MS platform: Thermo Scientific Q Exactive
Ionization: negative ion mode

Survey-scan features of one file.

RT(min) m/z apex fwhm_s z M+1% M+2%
8.97 250.145 4.4e4 85 - - -
8.99 115.040 4.1e5 90 - - -
8.99 429.154 3.0e5 8 1 28 -
8.99 204.079 2.7e5 11 - - -
8.99 142.066 2.6e5 11 - - -
8.99 299.070 2.0e5 13 - - -
8.99 118.066 1.8e5 6 - - -
8.99 487.112 1.4e5 10 - - -
8.99 288.060 1.3e5 11 - - -
8.99 158.939 1.2e5 34 - - -
8.99 159.092 1.1e5 8 - - -
8.99 320.997 8.5e4 14 - - -
8.99 241.056 7.1e4 13 - - -
8.99 130.066 6.6e4 11 - - -
8.99 150.001 5.6e4 108 - - -
8.99 277.015 5.4e4 13 - - -
8.99 134.061 5.2e4 20 - - -
8.99 186.056 4.7e4 11 - - -
9.02 407.172 2.4e5 8 1 27 -
9.02 200.048 2.3e5 6 1 18 57
9.02 72.009 1.6e5 4 - - -
9.02 356.171 1.3e5 20 - - -
9.02 318.999 1.0e5 13 - - -
9.02 398.123 8.7e4 11 - - -
9.02 168.041 6.1e4 99 - - -
9.02 327.181 5.9e4 18 - - -
9.02 247.990 5.5e4 15 - - -
9.02 425.123 5.1e4 13 - - -
9.02 145.050 4.5e4 66 - - -
9.04 194.905 3.2e5 55 - - -
9.04 239.059 2.4e5 11 - - -
9.04 340.033 1.6e5 20 - - -
9.04 123.858 1.5e5 26 - - -
9.04 236.105 1.5e5 20 - - -
9.04 312.908 1.4e5 14 1 32 32
9.04 115.920 1.2e5 14 - - -
9.04 158.061 1.0e5 31 - - -
9.04 152.035 8.3e4 109 - - -
9.04 220.970 7.0e4 11 - - -
9.04 137.024 6.8e4 111 - - -
9.04 122.024 6.5e4 31 - - -
9.04 361.071 5.8e4 14 - - -
9.04 220.146 5.4e4 11 - - -
9.04 616.215 4.6e4 11 - - -
9.04 481.095 4.6e4 8 - - -
9.06 390.143 4.7e5 11 1 19 -
9.06 302.106 2.4e5 15 - - -
9.06 445.091 1.4e5 11 - - -
9.06 117.928 1.0e5 46 - - -
9.06 175.001 9.6e4 14 - - -
9.06 348.139 8.3e4 11 - - -
9.06 338.037 7.8e4 17 - - -
9.06 323.064 7.5e4 21 - - -
9.06 198.954 6.9e4 36 - - -
9.06 448.102 6.7e4 15 - - -
9.06 442.084 6.5e4 14 - - -
9.06 452.083 5.8e4 10 - - -
9.06 124.899 5.6e4 35 - - -
9.06 577.204 5.6e4 8 - - -
9.06 273.972 5.5e4 27 - - -
9.06 332.915 4.9e4 11 - - -
9.06 164.296 4.8e4 11 - - -
9.06 327.086 4.8e4 15 - - -
9.06 118.004 4.4e4 101 - - -
9.06 100.933 4.4e4 8 - - -
9.06 550.148 4.4e4 10 - - -
9.09 119.050 3.8e5 17 1 12 -
9.09 200.048 3.8e5 10 1 11 34
9.09 203.175 2.3e5 14 - - -
9.09 72.009 2.1e5 6 - - -
9.09 249.049 1.6e5 17 - - -
9.09 205.867 1.5e5 27 - - -
9.09 450.085 1.4e5 13 - - -
9.09 123.946 1.3e5 8 - - -
9.09 385.108 1.3e5 18 - - -
9.09 248.054 1.2e5 21 - - -
9.09 334.152 1.1e5 14 - - -
9.09 330.918 9.7e4 14 - - -
9.09 367.106 9.2e4 11 - - -
9.09 447.086 7.3e4 8 - - -
9.09 284.096 7.2e4 15 - - -
9.09 532.175 6.9e4 11 - - -
9.09 571.187 6.5e4 13 - - -
9.09 391.125 6.1e4 14 - - -
9.09 258.921 6.0e4 13 - - -
9.09 261.059 5.7e4 8 - - -
9.09 126.056 5.6e4 17 - - -
9.09 309.170 4.8e4 8 - - -
9.09 279.989 4.8e4 14 - - -
9.09 123.020 4.7e4 23 - - -
9.09 163.846 4.3e4 10 - - -
9.11 146.061 1.6e5 18 - - -
9.11 147.102 1.3e5 8 - - -
9.11 342.028 7.0e4 20 - - -
9.11 345.027 5.2e4 11 - - -
9.11 160.935 4.5e4 22 - - -
9.11 245.844 4.3e4 15 - - -
9.13 322.060 4.4e5 24 - - -
9.13 171.139 2.4e5 329 - - -
9.13 225.795 1.9e5 15 - - -
9.13 203.868 1.8e5 25 - - -
9.13 148.906 1.8e5 21 - - -
9.13 99.926 9.2e4 24 - - -
9.13 256.006 8.5e4 24 - - -
9.13 538.192 7.1e4 10 - - -
9.13 378.214 5.6e4 6 - - -
9.13 105.979 5.2e4 29 - - -
9.13 411.141 4.9e4 21 - - -
9.13 125.035 4.4e4 17 - - -
9.13 187.107 4.4e4 112 - - -
9.13 153.868 4.3e4 14 - - -
9.15 103.040 4.3e5 21 - - -
9.15 218.006 2.3e5 33 - - -
9.15 280.050 1.5e5 25 - - -
9.15 427.118 1.2e5 18 - - -
9.15 262.048 9.3e4 21 - - -
9.15 403.074 7.4e4 15 - - -
9.15 164.098 6.6e4 13 - - -
9.15 433.135 6.4e4 18 - - -
9.15 298.016 6.0e4 22 - - -
9.15 328.077 5.5e4 17 - - -
9.15 238.877 4.7e4 28 - - -
9.15 164.104 4.6e4 14 - - -
9.18 267.094 3.5e5 10 - - -
9.18 204.064 2.7e5 22 1 13 -
9.18 189.041 7.7e4 18 - - -
9.18 163.063 6.9e4 14 - - -
9.18 157.050 5.9e4 18 - - -
9.18 409.091 5.5e4 10 - - -
9.18 113.024 5.0e4 111 - - -
9.18 238.004 4.3e4 17 - - -
9.18 188.905 4.3e4 21 - - -
9.20 124.984 4.4e5 13 - - -
9.20 115.040 3.9e5 17 1 8 14
9.20 204.099 1.2e5 11 - - -
9.20 216.051 1.0e5 11 - - -
9.20 238.039 9.7e4 28 - - -
9.20 262.022 6.3e4 11 - - -
9.20 240.075 6.1e4 11 - - -
9.20 128.045 5.7e4 25 - - -
9.23 189.070 3.7e5 10 - - -
9.23 138.019 3.2e5 273 - - -
9.23 148.040 1.5e5 24 - - -
9.23 144.045 1.5e5 36 - - -
9.23 201.124 1.3e5 10 - - -
9.23 286.067 9.3e4 17 - - -
9.23 93.034 9.0e4 111 - - -
9.23 210.040 8.2e4 13 - - -
9.23 164.035 8.2e4 14 - - -
9.23 190.051 6.9e4 20 - - -
9.23 207.077 6.8e4 18 - - -
9.23 248.973 5.1e4 108 - - -
9.23 216.087 4.8e4 7 - - -
9.23 332.011 4.4e4 7 - - -
9.25 186.103 3.3e5 108 - - -
9.25 109.040 2.8e5 120 - - -
9.25 306.083 1.4e5 27 - - -
9.25 141.070 8.8e4 17 - - -
9.25 467.110 4.6e4 11 - - -
9.25 229.009 4.3e4 22 - - -
9.27 88.040 3.3e5 4 - - -
9.27 227.201 9.2e4 111 - - -
9.27 236.879 6.7e4 21 - - -
9.27 193.910 5.1e4 24 - - -
9.27 171.957 4.3e4 16 - - -
9.27 241.217 4.3e4 109 - - -
9.30 244.099 1.1e5 20 - - -
9.30 71.013 6.3e4 18 - - -
9.30 405.164 6.3e4 7 - - -
9.30 235.181 4.8e4 17 - - -
9.32 318.028 2.2e5 11 - - -
9.32 321.080 1.4e5 20 - - -
9.32 459.195 1.2e5 7 - - -
9.32 392.068 8.0e4 10 - - -
9.32 334.020 8.0e4 10 - - -
9.32 400.054 5.5e4 9 - - -
9.32 436.921 4.9e4 6 - - -
9.32 223.020 4.8e4 16 - - -
9.32 512.285 4.5e4 18 - - -
9.32 99.045 4.3e4 22 - - -
9.34 303.081 3.7e5 9 - - -
9.34 300.106 3.4e5 9 1 14 -
9.34 219.100 3.0e5 21 - - -
9.34 445.199 2.6e5 7 1 21 -
9.34 240.085 1.1e5 10 - - -
9.34 364.124 1.0e5 13 - - -
9.34 346.015 9.8e4 11 - - -
9.34 298.044 7.6e4 10 - - -
9.34 388.184 7.2e4 20 - - -
9.34 437.503 6.2e4 6 - - -
9.34 282.096 6.1e4 15 - - -
9.34 299.006 6.0e4 18 - - -
9.34 444.203 5.5e4 6 - - -
9.34 316.071 5.4e4 7 - - -
9.34 376.092 5.2e4 7 - - -
9.34 111.009 4.8e4 14 - - -
9.37 221.104 6.9e4 102 - - -
9.37 253.950 4.6e4 10 - - -
9.37 176.983 4.3e4 16 - - -
9.39 242.151 9.2e4 11 - - -
